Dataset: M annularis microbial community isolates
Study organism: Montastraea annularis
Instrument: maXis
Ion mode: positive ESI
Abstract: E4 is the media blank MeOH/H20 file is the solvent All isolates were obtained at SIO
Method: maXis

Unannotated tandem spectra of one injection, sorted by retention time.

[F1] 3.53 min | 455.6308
194.052	761
220.069	793
251.108	729
257.075	999
267.043	840
275.847	919
295.110	777
300.902	745
369.034	872
374.191	777
383.104	888
395.172	809
414.297	809
444.951	856

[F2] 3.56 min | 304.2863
160.047	500
172.980	527
195.045	462
215.894	426
227.885	481
248.950	426
251.118	453
252.917	564
253.072	500
269.922	740
270.115	999
281.055	583
294.137	462
304.285	703

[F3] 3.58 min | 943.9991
108.084	885
251.005	688
356.068	967
579.141	705
690.424	622
702.028	999
709.022	655
739.991	639
793.307	737
836.091	688
868.302	835
870.930	655
879.638	868
883.394	655

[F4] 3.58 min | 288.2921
125.041	261
133.904	249
161.933	270
161.958	236
165.926	220
209.953	232
216.962	216
244.938	278
250.967	228
261.263	224
271.246	253
275.052	278
279.962	220
288.291	999

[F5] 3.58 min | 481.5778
148.086	738
199.021	768
254.080	738
263.874	968
266.036	999
287.989	707
330.900	860
338.139	784
352.161	768
380.962	722
427.132	845
430.323	983
433.245	938
466.318	876

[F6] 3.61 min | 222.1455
124.939	390
125.041	445
152.951	999
162.949	390
180.950	718
192.938	429
194.044	429
198.934	421
198.958	695
201.103	382
210.146	492
213.137	741
214.133	414
222.144	570

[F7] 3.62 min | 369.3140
115.084	831
123.078	599
237.080	558
248.964	568
319.101	494
320.879	999
328.922	704
329.881	641
331.896	494
336.878	547
344.684	547
351.308	778
351.381	494
354.885	778

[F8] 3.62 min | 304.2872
118.092	71
177.857	77
183.069	79
234.914	68
237.886	70
256.265	374
268.909	63
269.909	72
273.119	84
276.919	72
276.962	75
278.885	60
300.898	63
304.287	999

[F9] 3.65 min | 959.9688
284.339	353
410.018	294
445.234	344
473.272	327
551.227	369
575.247	361
603.208	277
666.718	302
707.197	319
824.093	285
879.651	311
891.251	453
892.719	445
959.965	999

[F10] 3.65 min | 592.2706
182.131	440
489.839	391
491.271	370
506.750	342
515.222	545
533.235	999
545.480	342
551.242	839
567.211	524
568.221	405
569.218	349
569.259	447
570.255	461
585.260	384

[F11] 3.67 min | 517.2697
181.107	97
205.062	146
217.058	94
390.855	101
438.131	139
440.875	94
445.284	97
454.777	99
473.285	245
499.255	379
500.251	131
505.773	103
514.768	103
517.265	999

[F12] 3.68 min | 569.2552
266.984	517
383.166	412
386.874	482
428.847	412
435.155	579
450.828	412
453.539	570
483.905	482
533.242	789
535.367	421
547.529	438
551.244	999
558.125	456
569.259	710
